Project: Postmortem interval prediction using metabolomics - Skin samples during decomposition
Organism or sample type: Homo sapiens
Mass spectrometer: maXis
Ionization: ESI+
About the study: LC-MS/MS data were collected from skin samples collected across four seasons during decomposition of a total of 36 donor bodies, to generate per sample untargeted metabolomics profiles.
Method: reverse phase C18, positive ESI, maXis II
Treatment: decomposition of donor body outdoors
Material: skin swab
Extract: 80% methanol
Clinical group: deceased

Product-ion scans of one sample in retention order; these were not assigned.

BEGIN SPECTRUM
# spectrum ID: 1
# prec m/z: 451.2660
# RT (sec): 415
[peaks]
451.270[1.00]; 157.120[0.35]; 275.197[0.24];
449.324[0.22]; 333.243[0.18]; 333.206[0.13];
257.187[0.10]; 431.321[0.10]; 239.148[0.10];
271.215[0.09]; 99.046[0.09]; 261.230[0.09];
317.205[0.08]; 161.135[0.08]; 276.211[0.08];
177.127[0.08]; 193.114[0.08]; 243.177[0.07];
435.268[0.07]; 435.363[0.07]; 155.101[0.07];
207.111[0.07]
END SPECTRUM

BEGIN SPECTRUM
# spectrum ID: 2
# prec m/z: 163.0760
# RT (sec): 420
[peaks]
163.073[1.00]; 105.033[0.21]; 122.097[0.12];
105.062[0.06]; 105.002[0.03]
END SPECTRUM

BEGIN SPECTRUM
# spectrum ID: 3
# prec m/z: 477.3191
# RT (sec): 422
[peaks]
477.317[1.00]; 335.218[0.85]; 247.133[0.55];
183.099[0.38]; 317.209[0.18]; 336.227[0.17];
249.145[0.11]; 248.133[0.10]; 475.305[0.10];
319.209[0.10]; 123.081[0.08]; 339.214[0.07];
461.371[0.07]; 101.059[0.07]; 350.221[0.07];
289.182[0.06]; 199.124[0.06]; 201.152[0.06];
247.091[0.05]; 318.222[0.05]; 321.244[0.05];
431.310[0.05]
END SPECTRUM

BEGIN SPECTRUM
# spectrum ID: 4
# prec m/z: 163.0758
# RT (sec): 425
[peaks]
163.073[1.00]; 105.025[0.23]; 105.041[0.17];
161.081[0.10]
END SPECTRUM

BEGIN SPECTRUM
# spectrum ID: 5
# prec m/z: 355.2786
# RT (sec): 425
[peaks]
355.280[1.00]; 227.159[0.19]; 90.057[0.17];
179.070[0.14]; 339.292[0.13]; 125.100[0.12];
294.213[0.12]; 337.234[0.11]; 207.120[0.11];
293.223[0.09]; 165.134[0.09]; 297.228[0.09];
155.144[0.08]; 111.114[0.08]; 281.247[0.08];
217.131[0.08]; 265.256[0.08]; 332.312[0.08];
353.271[0.08]; 277.217[0.07]; 99.085[0.07];
213.149[0.07]
END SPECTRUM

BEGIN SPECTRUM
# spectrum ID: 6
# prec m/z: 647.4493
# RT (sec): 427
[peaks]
247.130[1.00]; 647.447[0.67]; 281.135[0.39];
337.103[0.28]; 645.430[0.27]; 248.138[0.23];
351.215[0.16]; 251.126[0.15]; 353.228[0.15];
318.217[0.14]; 335.222[0.14]; 333.200[0.13];
209.118[0.12]; 334.213[0.10]; 461.321[0.08];
491.333[0.08]; 295.227[0.08]; 349.201[0.08];
319.216[0.08]; 219.137[0.08]; 644.419[0.07];
547.374[0.07]
END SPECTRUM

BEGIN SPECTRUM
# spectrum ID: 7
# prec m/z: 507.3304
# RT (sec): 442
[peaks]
363.209[1.00]; 507.332[0.86]; 505.347[0.50];
395.239[0.37]; 364.223[0.36]; 213.147[0.29];
381.214[0.26]; 229.142[0.24]; 377.226[0.18];
194.156[0.17]; 321.270[0.17]; 157.125[0.17];
378.229[0.14]; 382.219[0.13]; 275.195[0.12];
139.116[0.12]; 193.107[0.12]; 365.257[0.11];
491.375[0.11]; 214.161[0.11]; 396.225[0.11];
295.230[0.11]
END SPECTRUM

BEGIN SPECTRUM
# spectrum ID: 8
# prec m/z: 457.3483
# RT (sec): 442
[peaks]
457.344[1.00]; 214.148[0.22]; 213.151[0.18];
283.151[0.15]; 173.120[0.13]; 455.354[0.13];
213.127[0.12]; 193.147[0.12]; 339.273[0.10];
215.140[0.10]; 109.069[0.09]; 227.125[0.09];
157.082[0.09]; 99.081[0.09]; 251.184[0.09];
208.106[0.08]; 455.391[0.08]; 158.113[0.08];
193.000[0.08]; 269.242[0.08]; 283.115[0.08];
144.106[0.08]
END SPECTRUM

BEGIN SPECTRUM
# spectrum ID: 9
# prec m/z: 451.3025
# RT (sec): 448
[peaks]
451.299[1.00]; 277.219[0.16]; 449.287[0.13];
449.327[0.08]; 321.153[0.07]; 433.323[0.07];
295.224[0.06]; 171.139[0.06]; 293.203[0.05];
335.251[0.05]; 259.209[0.05]; 303.231[0.05];
270.113[0.05]; 335.222[0.05]; 137.103[0.04];
449.245[0.04]; 335.045[0.04]; 337.090[0.04];
431.326[0.04]; 237.107[0.04]; 265.170[0.04];
249.219[0.04]
END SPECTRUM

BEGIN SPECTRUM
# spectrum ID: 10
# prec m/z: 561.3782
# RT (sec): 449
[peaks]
561.377[1.00]; 267.157[0.44]; 207.136[0.32];
249.150[0.26]; 559.367[0.22]; 165.089[0.15];
559.410[0.13]; 335.215[0.10]; 558.406[0.10];
501.352[0.10]; 213.142[0.09]; 502.351[0.09];
251.124[0.08]; 559.445[0.08]; 250.136[0.08];
326.197[0.08]; 279.225[0.08]; 115.074[0.08];
261.106[0.08]; 229.122[0.07]; 81.063[0.07];
265.150[0.06]
END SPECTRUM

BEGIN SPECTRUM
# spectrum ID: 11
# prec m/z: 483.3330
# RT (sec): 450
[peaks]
241.215[1.00]; 293.210[0.90]; 283.156[0.85];
295.231[0.32]; 481.351[0.26]; 277.221[0.22];
163.113[0.18]; 275.202[0.17]; 173.115[0.17];
171.123[0.17]; 184.135[0.16]; 294.216[0.16];
311.212[0.16]; 481.269[0.16]; 480.276[0.14];
172.104[0.14]; 189.120[0.14]; 211.128[0.13];
312.205[0.12]; 213.124[0.12]; 284.163[0.12];
365.326[0.12]
END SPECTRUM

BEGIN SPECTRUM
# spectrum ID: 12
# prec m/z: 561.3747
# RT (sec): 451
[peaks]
267.157[1.00]; 561.379[0.96]; 249.144[0.44];
251.128[0.40]; 207.131[0.33]; 559.367[0.28];
501.351[0.25]; 268.155[0.22]; 207.102[0.22];
558.411[0.19]; 559.418[0.18]; 558.368[0.18];
559.308[0.18]; 543.404[0.17]; 335.231[0.15];
241.199[0.15]; 199.134[0.15]; 335.187[0.13];
250.141[0.12]; 296.252[0.12]; 464.330[0.12];
325.187[0.12]
END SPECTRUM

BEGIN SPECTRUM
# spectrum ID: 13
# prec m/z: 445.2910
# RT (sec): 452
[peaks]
301.214[1.00]; 445.293[0.42]; 443.341[0.16];
302.223[0.11]; 157.119[0.08]; 167.069[0.07];
427.365[0.04]; 303.229[0.04]; 95.089[0.04];
426.371[0.04]; 302.184[0.04]; 175.112[0.03];
428.368[0.03]; 163.105[0.03]; 276.191[0.03]
END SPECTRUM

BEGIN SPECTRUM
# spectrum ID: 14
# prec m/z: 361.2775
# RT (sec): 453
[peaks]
123.047[1.00]; 105.037[0.84]; 359.255[0.38];
163.075[0.25]; 124.035[0.11]; 105.003[0.09];
107.036[0.09]; 297.281[0.07]; 215.120[0.07];
265.238[0.06]; 106.040[0.05]; 164.082[0.05];
263.207[0.05]; 91.024[0.04]; 260.200[0.04];
341.255[0.04]; 128.957[0.04]; 246.239[0.04];
261.119[0.03]; 347.709[0.03]; 291.267[0.03];
299.244[0.03]
END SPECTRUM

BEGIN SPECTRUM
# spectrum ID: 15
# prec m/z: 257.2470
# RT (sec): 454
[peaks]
93.072[1.00]; 181.123[0.96]; 162.983[0.95];
103.075[0.83]; 121.095[0.77]; 177.129[0.68];
163.053[0.65]; 255.224[0.58]; 241.185[0.51];
239.234[0.48]; 241.210[0.48]; 237.212[0.38];
135.082[0.17]; 113.979[0.14]
END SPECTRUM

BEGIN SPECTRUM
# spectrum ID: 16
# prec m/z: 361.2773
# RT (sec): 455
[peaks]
105.038[1.00]; 163.077[0.88]; 123.051[0.72];
359.252[0.63]; 361.280[0.27]; 125.037[0.17];
164.077[0.16]; 201.115[0.14]; 122.986[0.14];
184.138[0.14]; 189.110[0.13]; 124.057[0.13];
261.229[0.13]; 203.007[0.12]; 165.064[0.11];
287.095[0.11]; 321.270[0.11]; 167.133[0.10];
317.198[0.09]; 202.107[0.09]; 288.357[0.09];
359.187[0.08]
END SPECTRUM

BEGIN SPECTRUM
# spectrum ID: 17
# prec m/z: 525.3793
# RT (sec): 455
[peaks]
229.142[1.00]; 213.150[0.83]; 215.120[0.82];
225.107[0.76]; 508.372[0.61]; 189.113[0.58];
507.376[0.51]; 523.351[0.48]; 337.261[0.45];
525.377[0.45]; 295.225[0.43]; 507.334[0.43];
243.127[0.43]; 523.309[0.42]; 267.164[0.40];
197.117[0.39]; 293.214[0.38]; 522.439[0.37];
339.283[0.32]; 267.226[0.32]; 283.161[0.31];
230.148[0.31]
END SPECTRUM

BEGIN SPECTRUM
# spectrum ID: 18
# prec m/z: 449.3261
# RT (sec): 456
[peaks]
449.324[1.00]; 447.288[0.07]; 275.201[0.04];
157.124[0.03]; 291.208[0.03]; 293.212[0.03];
277.218[0.03]; 447.227[0.02]; 429.364[0.02];
169.084[0.02]; 195.019[0.02]; 207.107[0.02];
319.225[0.02]; 107.091[0.02]; 98.992[0.02];
194.090[0.02]; 412.312[0.02]; 100.115[0.02];
172.126[0.02]; 262.257[0.02]; 235.148[0.01];
335.247[0.01]
END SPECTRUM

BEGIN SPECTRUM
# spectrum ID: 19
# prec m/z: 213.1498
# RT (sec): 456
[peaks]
213.148[1.00]; 149.065[0.15]; 109.108[0.12];
150.057[0.07]; 164.139[0.07]; 155.101[0.07];
149.137[0.06]; 195.138[0.06]; 173.118[0.05];
195.186[0.04]
END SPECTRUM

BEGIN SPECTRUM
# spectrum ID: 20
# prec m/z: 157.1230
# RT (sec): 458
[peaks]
157.121[1.00]; 93.059[0.18]; 94.070[0.16];
124.079[0.15]; 99.087[0.11]; 95.924[0.04]
END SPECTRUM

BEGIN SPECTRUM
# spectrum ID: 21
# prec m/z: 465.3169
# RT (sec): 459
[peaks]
465.315[1.00]; 363.214[0.28]; 223.093[0.22];
295.225[0.15]; 349.197[0.12]; 447.297[0.10];
463.285[0.09]; 448.310[0.09]; 157.117[0.08];
195.062[0.08]; 364.212[0.08]; 277.218[0.08];
277.179[0.07]; 235.211[0.07]; 209.120[0.06];
293.221[0.06]; 275.201[0.06]; 335.171[0.06];
309.163[0.06]; 237.105[0.05]; 351.246[0.05];
165.128[0.05]
END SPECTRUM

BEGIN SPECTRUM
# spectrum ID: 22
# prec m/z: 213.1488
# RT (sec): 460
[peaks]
213.146[1.00]; 109.103[0.19]; 95.088[0.15];
168.124[0.15]; 146.036[0.14]; 195.140[0.13];
99.078[0.12]; 150.063[0.11]; 149.059[0.10];
155.103[0.09]; 184.167[0.08]
END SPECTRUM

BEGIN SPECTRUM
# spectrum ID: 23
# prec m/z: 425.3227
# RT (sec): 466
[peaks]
129.090[1.00]; 157.120[0.81]; 337.272[0.75];
309.244[0.75]; 143.106[0.70]; 425.319[0.33];
171.139[0.31]; 310.244[0.31]; 251.197[0.30];
423.243[0.22]; 180.987[0.22]; 338.268[0.20];
279.234[0.19]; 185.159[0.15]; 321.270[0.14];
183.135[0.14]; 158.128[0.14]; 237.058[0.14];
295.266[0.12]; 233.189[0.11]; 95.086[0.11];
125.100[0.10]
END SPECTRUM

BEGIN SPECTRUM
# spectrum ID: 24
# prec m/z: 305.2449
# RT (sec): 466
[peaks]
305.241[1.00]; 303.119[0.15]; 287.287[0.14];
177.084[0.13]; 213.131[0.13]; 99.073[0.12];
303.186[0.11]; 99.084[0.10]; 289.167[0.09];
125.095[0.08]; 149.118[0.08]; 205.179[0.08];
145.083[0.06]; 300.923[0.06]
END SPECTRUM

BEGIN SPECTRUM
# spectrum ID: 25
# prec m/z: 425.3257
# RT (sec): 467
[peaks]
337.271[1.00]; 143.107[0.80]; 129.091[0.65];
157.120[0.50]; 425.328[0.34]; 183.138[0.28];
309.238[0.28]; 338.276[0.26]; 180.993[0.23];
251.202[0.19]; 338.237[0.17]; 213.150[0.17];
144.106[0.11]; 251.242[0.11]; 99.065[0.11];
423.300[0.10]; 321.279[0.10]; 158.126[0.10];
130.098[0.10]; 109.088[0.09]; 310.245[0.09];
309.163[0.09]
END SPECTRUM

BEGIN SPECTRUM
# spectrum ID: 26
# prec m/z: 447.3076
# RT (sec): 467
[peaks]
447.305[1.00]; 303.224[0.21]; 445.238[0.07];
445.354[0.06]; 304.237[0.06]; 427.372[0.04];
445.305[0.04]; 245.153[0.03]; 293.208[0.03];
213.142[0.03]; 303.166[0.03]; 107.047[0.03];
291.156[0.03]; 303.192[0.03]; 409.331[0.03];
125.043[0.02]; 177.116[0.02]; 237.208[0.02];
185.130[0.02]; 272.223[0.02]; 276.273[0.02];
308.232[0.02]
END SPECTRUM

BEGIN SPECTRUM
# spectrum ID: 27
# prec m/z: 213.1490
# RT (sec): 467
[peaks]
213.148[1.00]; 150.064[0.25]; 109.101[0.17];
97.086[0.15]; 97.101[0.14]; 135.109[0.14];
195.143[0.13]; 106.038[0.12]; 168.135[0.12];
100.108[0.09]; 195.111[0.09]; 105.034[0.08];
173.096[0.08]; 177.157[0.08]; 173.122[0.07];
104.903[0.03]
END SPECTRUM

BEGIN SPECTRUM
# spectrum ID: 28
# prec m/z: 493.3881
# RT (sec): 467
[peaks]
213.149[1.00]; 321.277[0.36]; 491.336[0.24];
361.274[0.13]; 431.321[0.11]; 163.110[0.11];
403.252[0.10]; 322.267[0.09]; 214.154[0.09];
403.234[0.09]; 185.120[0.08]; 277.217[0.08];
269.247[0.07]; 127.062[0.07]; 339.251[0.06];
189.118[0.06]; 231.159[0.06]; 473.348[0.06];
389.254[0.06]; 351.256[0.06]; 275.185[0.06];
195.095[0.05]
END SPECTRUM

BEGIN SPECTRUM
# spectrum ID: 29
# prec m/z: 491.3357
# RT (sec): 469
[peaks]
491.341[1.00]; 403.242[0.80]; 489.318[0.77];
213.147[0.53]; 473.322[0.44]; 361.269[0.40];
335.260[0.37]; 489.359[0.31]; 474.327[0.21];
350.209[0.20]; 391.270[0.20]; 351.210[0.20];
297.277[0.19]; 235.152[0.19]; 404.217[0.19];
195.055[0.18]; 197.080[0.18]; 321.274[0.18];
199.128[0.18]; 374.262[0.18]; 280.238[0.18];
404.182[0.17]
END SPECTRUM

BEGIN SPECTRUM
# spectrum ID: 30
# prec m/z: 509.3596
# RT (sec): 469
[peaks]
213.150[1.00]; 337.279[0.93]; 335.265[0.51];
214.147[0.39]; 185.144[0.36]; 507.340[0.34];
229.150[0.31]; 195.142[0.26]; 337.225[0.25];
295.240[0.25]; 95.086[0.23]; 507.298[0.22];
241.180[0.22]; 506.365[0.22]; 293.217[0.21];
194.088[0.21]; 446.367[0.20]; 361.275[0.20];
109.028[0.19]; 277.225[0.19]; 245.226[0.19];
467.405[0.18]
END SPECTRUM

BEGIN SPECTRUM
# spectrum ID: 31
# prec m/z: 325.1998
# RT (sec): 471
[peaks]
325.201[1.00]; 265.252[0.31]; 307.261[0.12];
283.253[0.12]; 95.084[0.12]; 247.240[0.11];
191.171[0.10]; 167.129[0.08]; 287.110[0.07];
263.224[0.07]; 245.229[0.06]; 284.268[0.06];
181.153[0.06]; 107.081[0.06]; 284.148[0.06];
307.167[0.06]; 97.095[0.06]; 96.084[0.05];
199.165[0.05]; 115.074[0.05]; 223.121[0.05];
97.059[0.05]
END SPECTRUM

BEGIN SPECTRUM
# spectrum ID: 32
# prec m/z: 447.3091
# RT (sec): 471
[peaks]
303.230[1.00]; 447.305[0.48]; 445.229[0.28];
304.233[0.14]; 167.070[0.10]; 293.223[0.05];
297.272[0.05]; 157.119[0.05]; 389.172[0.05];
111.083[0.05]; 445.300[0.04]; 444.329[0.04];
445.334[0.04]; 95.074[0.04]; 427.351[0.03];
289.164[0.03]; 345.158[0.03]; 304.129[0.03];
208.091[0.03]; 251.131[0.03]; 166.076[0.03];
131.067[0.03]
END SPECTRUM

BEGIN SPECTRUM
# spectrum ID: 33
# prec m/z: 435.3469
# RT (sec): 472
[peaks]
157.122[1.00]; 319.264[0.63]; 261.213[0.52];
319.242[0.50]; 233.207[0.28]; 119.090[0.27];
158.128[0.27]; 320.262[0.26]; 243.207[0.25];
417.310[0.25]; 99.083[0.24]; 285.161[0.21];
247.200[0.21]; 433.331[0.21]; 185.096[0.21];
295.236[0.19]; 83.088[0.19]; 223.134[0.18];
381.210[0.18]; 244.209[0.17]; 139.113[0.17];
247.252[0.17]
END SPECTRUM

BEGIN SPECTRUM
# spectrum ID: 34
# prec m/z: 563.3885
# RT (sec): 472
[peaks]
563.381[1.00]; 207.139[0.95]; 251.122[0.82];
298.135[0.71]; 265.259[0.51]; 561.411[0.50];
283.254[0.46]; 547.401[0.46]; 267.162[0.40];
299.134[0.37]; 561.363[0.36]; 265.145[0.35];
291.190[0.34]; 543.413[0.34]; 177.167[0.31];
207.103[0.31]; 189.099[0.30]; 252.110[0.30];
295.220[0.29]; 209.136[0.29]; 241.198[0.29];
283.122[0.29]
END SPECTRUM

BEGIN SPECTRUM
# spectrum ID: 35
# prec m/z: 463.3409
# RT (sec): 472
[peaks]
463.336[1.00]; 445.371[0.15]; 461.314[0.13];
427.339[0.12]; 140.110[0.11]; 297.277[0.11];
293.206[0.10]; 293.120[0.09]; 349.226[0.08];
417.378[0.08]; 143.114[0.08]; 184.141[0.07];
277.227[0.06]; 419.274[0.06]; 163.107[0.06];
149.088[0.06]; 175.078[0.06]; 177.169[0.06];
295.241[0.06]; 266.264[0.06]; 321.274[0.06];
245.164[0.05]
END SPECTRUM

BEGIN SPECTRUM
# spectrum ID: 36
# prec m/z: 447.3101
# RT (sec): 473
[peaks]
447.314[1.00]; 303.227[0.67]; 445.230[0.59];
445.307[0.18]; 431.278[0.16]; 427.263[0.15];
211.152[0.14]; 229.136[0.14]; 427.380[0.14];
221.151[0.14]; 207.168[0.13]; 297.279[0.13];
315.103[0.13]; 304.222[0.13]; 343.189[0.13];
389.157[0.12]; 323.242[0.12]; 179.065[0.12];
157.098[0.11]; 109.093[0.11]; 180.076[0.11];
173.059[0.11]
END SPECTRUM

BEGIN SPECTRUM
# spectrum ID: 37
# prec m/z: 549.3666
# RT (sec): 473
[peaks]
549.372[1.00]; 233.084[0.87]; 547.368[0.54];
547.308[0.40]; 267.125[0.36]; 295.233[0.31];
241.209[0.30]; 239.093[0.26]; 277.187[0.26];
252.163[0.25]; 337.115[0.22]; 233.038[0.21];
121.105[0.21]; 253.166[0.21]; 131.081[0.20];
253.217[0.20]; 234.055[0.20]; 486.341[0.20];
379.237[0.19]; 323.280[0.17]; 337.267[0.17];
265.137[0.17]
END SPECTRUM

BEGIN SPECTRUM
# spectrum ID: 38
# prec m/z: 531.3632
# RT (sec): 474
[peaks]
531.364[1.00]; 251.211[0.10]; 213.143[0.09];
269.237[0.09]; 95.087[0.08]; 185.155[0.08];
239.153[0.07]; 127.103[0.07]; 235.087[0.07];
363.270[0.07]; 353.177[0.06]; 251.060[0.06];
295.203[0.06]; 137.091[0.06]; 337.281[0.06];
159.119[0.06]; 183.064[0.06]; 340.170[0.06];
140.120[0.06]; 161.131[0.06]; 117.088[0.05];
175.117[0.05]
END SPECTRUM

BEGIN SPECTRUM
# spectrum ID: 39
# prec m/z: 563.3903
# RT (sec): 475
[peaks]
563.397[1.00]; 265.257[0.70]; 207.136[0.54];
295.217[0.48]; 298.141[0.41]; 561.344[0.39];
561.449[0.37]; 251.128[0.32]; 195.136[0.30];
297.246[0.28]; 249.149[0.27]; 207.080[0.25];
247.138[0.25]; 127.920[0.23]; 261.140[0.22];
517.376[0.22]; 325.191[0.22]; 265.201[0.22];
489.334[0.22]; 352.268[0.21]; 181.129[0.21];
193.125[0.20]
END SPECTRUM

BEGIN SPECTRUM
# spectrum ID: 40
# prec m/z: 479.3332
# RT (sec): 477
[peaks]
479.331[1.00]; 477.329[0.17]; 199.144[0.04];
125.093[0.03]; 169.123[0.02]; 321.272[0.02];
349.194[0.02]; 208.132[0.02]; 441.363[0.02];
362.266[0.02]; 275.163[0.02]; 197.011[0.02];
237.128[0.02]; 268.258[0.02]; 183.101[0.02];
151.064[0.02]; 181.128[0.02]; 187.135[0.02];
198.152[0.02]; 364.173[0.02]; 123.113[0.02];
293.186[0.02]
END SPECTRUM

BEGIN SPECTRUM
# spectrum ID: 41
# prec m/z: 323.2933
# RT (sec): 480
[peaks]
323.291[1.00]; 321.288[0.14]; 265.257[0.09];
95.074[0.08]; 93.071[0.06]; 99.079[0.06];
284.218[0.05]; 83.089[0.05]; 169.032[0.05];
303.205[0.05]; 247.224[0.05]; 95.085[0.05];
177.198[0.04]; 248.231[0.04]; 97.103[0.04];
253.838[0.04]; 92.946[0.04]; 111.082[0.04];
123.114[0.04]; 161.092[0.04]; 192.115[0.04];
283.234[0.04]
END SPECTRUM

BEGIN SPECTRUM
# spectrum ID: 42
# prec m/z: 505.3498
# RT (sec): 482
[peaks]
505.348[1.00]; 361.271[0.43]; 362.274[0.08];
213.149[0.04]; 361.210[0.04]; 503.321[0.03];
362.235[0.02]; 225.118[0.02]; 277.216[0.02];
253.182[0.02]; 264.231[0.02]; 323.291[0.02];
253.146[0.02]; 227.158[0.02]; 293.136[0.02];
171.116[0.02]; 220.184[0.02]; 195.106[0.01];
272.204[0.01]; 295.265[0.01]; 459.327[0.01];
211.127[0.01]
END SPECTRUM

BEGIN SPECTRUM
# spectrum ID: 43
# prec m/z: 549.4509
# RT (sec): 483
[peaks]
547.357[1.00]; 189.109[0.58]; 335.224[0.47];
295.231[0.36]; 277.202[0.34]; 195.144[0.25];
123.078[0.22]; 337.109[0.22]; 349.237[0.20];
237.224[0.19]; 296.226[0.19]; 278.229[0.19];
252.134[0.18]; 173.114[0.18]; 279.227[0.18];
277.150[0.17]; 169.122[0.17]; 520.391[0.17];
474.365[0.16]; 220.209[0.16]; 319.189[0.16];
387.382[0.15]
END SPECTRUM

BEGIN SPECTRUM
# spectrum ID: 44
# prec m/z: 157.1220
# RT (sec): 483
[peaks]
157.122[1.00]; 147.990[0.02]
END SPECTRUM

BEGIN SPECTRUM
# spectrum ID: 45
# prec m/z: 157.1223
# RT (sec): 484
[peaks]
157.121[1.00]; 99.080[0.13]; 139.565[0.09];
95.084[0.07]
END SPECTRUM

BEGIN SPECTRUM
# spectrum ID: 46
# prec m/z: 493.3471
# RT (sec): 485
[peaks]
493.351[1.00]; 363.218[0.35]; 364.221[0.14];
251.127[0.13]; 377.224[0.07]; 491.342[0.06];
363.135[0.04]; 195.069[0.04]; 213.149[0.04];
475.351[0.04]; 490.397[0.03]; 270.109[0.03];
323.285[0.03]; 265.147[0.03]; 475.324[0.03];
354.202[0.03]; 157.109[0.02]; 185.158[0.02];
214.040[0.02]; 240.165[0.02]; 195.102[0.02];
491.401[0.02]
END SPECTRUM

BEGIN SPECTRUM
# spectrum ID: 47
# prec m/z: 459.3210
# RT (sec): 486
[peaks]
459.321[1.00]; 457.337[0.18]; 297.287[0.17];
457.371[0.15]; 297.261[0.12]; 440.369[0.10];
295.267[0.10]; 249.154[0.10]; 295.240[0.09];
229.146[0.09]; 456.375[0.08]; 157.119[0.08];
439.358[0.08]; 199.137[0.07]; 137.130[0.07];
109.099[0.07]; 165.049[0.07]; 457.293[0.07];
163.110[0.06]; 153.095[0.06]; 423.320[0.06];
243.192[0.06]
END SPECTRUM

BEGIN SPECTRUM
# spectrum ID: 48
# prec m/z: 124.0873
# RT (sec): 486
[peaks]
124.086[1.00]; 124.293[0.07]; 124.270[0.05]
END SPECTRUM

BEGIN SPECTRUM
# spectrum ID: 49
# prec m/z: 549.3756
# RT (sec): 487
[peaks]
547.352[1.00]; 377.218[0.79]; 319.146[0.68];
390.225[0.57]; 279.153[0.53]; 109.100[0.50];
295.213[0.47]; 189.110[0.47]; 503.377[0.40];
138.074[0.39]; 534.438[0.39]; 278.209[0.37];
195.054[0.37]; 235.206[0.34]; 531.366[0.34];
349.229[0.34]; 195.127[0.33]; 278.120[0.33];
394.190[0.32]; 529.377[0.32]; 277.184[0.31];
242.207[0.30]
END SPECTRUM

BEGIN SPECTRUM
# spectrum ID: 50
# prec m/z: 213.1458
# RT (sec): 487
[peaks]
213.148[1.00]; 149.060[0.26]; 155.104[0.12];
109.089[0.09]; 93.074[0.07]
END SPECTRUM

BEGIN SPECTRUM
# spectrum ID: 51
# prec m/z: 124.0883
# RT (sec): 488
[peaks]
124.086[1.00]; 117.518[0.04]
END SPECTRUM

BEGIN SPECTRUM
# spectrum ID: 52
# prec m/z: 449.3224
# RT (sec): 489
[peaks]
449.316[1.00]; 447.246[0.08]; 170.069[0.07];
335.252[0.07]; 168.149[0.07]; 171.133[0.06];
249.209[0.06]; 178.148[0.06]; 149.091[0.06];
316.143[0.06]; 99.079[0.05]; 447.340[0.05];
277.218[0.05]; 447.213[0.05]; 223.137[0.05];
241.200[0.05]; 447.287[0.05]; 162.909[0.05];
172.133[0.05]; 194.207[0.05]; 311.232[0.04];
430.330[0.04]
END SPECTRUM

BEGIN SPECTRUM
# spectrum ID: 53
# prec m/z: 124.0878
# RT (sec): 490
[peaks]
124.088[1.00]; 123.093[0.05]; 123.107[0.04]
END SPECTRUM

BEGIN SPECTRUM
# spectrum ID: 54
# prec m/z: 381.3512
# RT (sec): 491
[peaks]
241.187[1.00]; 97.102[0.96]; 274.269[0.93];
171.120[0.91]; 213.111[0.87]; 151.104[0.86];
159.098[0.79]; 135.081[0.71]; 365.266[0.65];
151.054[0.64]; 199.143[0.64]; 150.138[0.63];
379.181[0.63]; 215.162[0.60]; 365.309[0.58];
135.121[0.57]; 290.281[0.57]; 317.307[0.57];
189.139[0.56]; 133.099[0.55]; 340.180[0.55];
345.249[0.55]
END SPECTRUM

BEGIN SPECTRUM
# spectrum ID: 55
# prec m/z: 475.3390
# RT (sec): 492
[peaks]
475.336[1.00]; 157.124[0.03]; 320.236[0.03];
332.270[0.03]; 331.257[0.02]; 195.099[0.02];
329.224[0.02]; 421.515[0.02]; 458.373[0.02];
157.105[0.01]; 263.240[0.01]; 454.363[0.01];
473.288[0.01]; 252.177[0.01]; 337.277[0.01];
287.189[0.01]; 471.287[0.01]; 193.103[0.01];
307.222[0.01]; 345.247[0.01]; 473.321[0.01];
185.147[0.01]
END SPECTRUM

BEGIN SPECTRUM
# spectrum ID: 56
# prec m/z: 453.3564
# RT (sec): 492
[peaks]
157.123[1.00]; 337.271[0.83]; 183.137[0.29];
338.273[0.19]; 453.359[0.12]; 169.155[0.09];
158.124[0.09]; 309.244[0.08]; 95.086[0.07];
185.160[0.07]; 279.239[0.07]; 99.082[0.07];
337.214[0.07]; 279.217[0.06]; 451.343[0.06];
278.206[0.05]; 227.115[0.04]; 339.285[0.04];
169.132[0.04]; 171.139[0.04]; 194.121[0.04];
251.202[0.04]
END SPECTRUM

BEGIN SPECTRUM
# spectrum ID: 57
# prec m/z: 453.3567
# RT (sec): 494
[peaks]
157.123[1.00]; 337.274[0.77]; 279.236[0.25];
338.282[0.18]; 453.350[0.17]; 171.141[0.17];
158.128[0.15]; 153.125[0.06]; 157.080[0.05];
280.236[0.04]; 183.143[0.04]; 279.194[0.04];
179.148[0.04]; 295.272[0.03]; 233.230[0.03];
261.215[0.03]
END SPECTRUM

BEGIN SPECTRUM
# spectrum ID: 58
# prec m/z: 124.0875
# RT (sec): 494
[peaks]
124.086[1.00]; 109.732[0.03]; 88.482[0.03]
END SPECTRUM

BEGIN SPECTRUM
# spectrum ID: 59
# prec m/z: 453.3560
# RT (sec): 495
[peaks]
157.123[1.00]; 337.274[0.86]; 171.140[0.29];
279.230[0.26]; 158.130[0.16]; 338.268[0.10];
321.274[0.09]; 135.122[0.09]; 451.323[0.08];
210.171[0.06]; 170.119[0.06]; 185.150[0.06];
256.155[0.05]; 209.148[0.05]; 233.232[0.05];
280.236[0.05]; 171.095[0.05]; 155.100[0.05];
241.220[0.05]; 451.216[0.05]; 109.101[0.05];
117.066[0.05]
END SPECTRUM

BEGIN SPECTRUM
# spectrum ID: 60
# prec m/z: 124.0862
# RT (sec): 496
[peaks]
124.089[1.00]; 124.058[0.20]; 124.032[0.19];
123.093[0.14]; 123.966[0.13]; 123.932[0.10]
END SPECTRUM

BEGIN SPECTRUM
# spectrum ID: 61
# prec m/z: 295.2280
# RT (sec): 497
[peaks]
295.231[1.00]; 277.225[0.90]; 259.212[0.62];
189.112[0.50]; 293.209[0.46]; 278.213[0.44];
279.238[0.39]; 185.114[0.38]; 279.195[0.35];
179.136[0.34]; 91.053[0.33]; 123.079[0.29];
94.066[0.28]; 151.108[0.28]; 293.140[0.28];
250.215[0.26]; 127.104[0.26]; 95.053[0.26];
96.054[0.25]; 129.115[0.24]; 180.099[0.22];
206.163[0.22]
END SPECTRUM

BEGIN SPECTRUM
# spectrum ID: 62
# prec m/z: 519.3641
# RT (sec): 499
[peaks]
519.368[1.00]; 517.352[0.07]; 517.415[0.05];
517.453[0.05]; 229.113[0.04]; 517.274[0.04];
293.218[0.04]; 168.112[0.04]; 197.079[0.04];
257.189[0.04]; 480.374[0.04]; 213.153[0.04];
323.281[0.04]; 270.081[0.03]; 323.303[0.03];
296.203[0.03]; 173.105[0.03]; 279.171[0.03];
319.228[0.03]; 352.345[0.03]; 448.393[0.03];
258.196[0.03]
END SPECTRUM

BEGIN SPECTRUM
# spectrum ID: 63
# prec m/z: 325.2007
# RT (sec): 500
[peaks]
325.199[1.00]; 323.298[0.26]; 183.134[0.12];
265.240[0.12]; 323.267[0.11]; 86.109[0.11];
251.201[0.10]; 323.167[0.10]; 100.086[0.09];
165.131[0.08]; 263.145[0.07]; 199.140[0.07];
210.189[0.06]; 95.089[0.06]; 191.113[0.05];
307.197[0.05]; 266.899[0.03]; 284.292[0.03]
END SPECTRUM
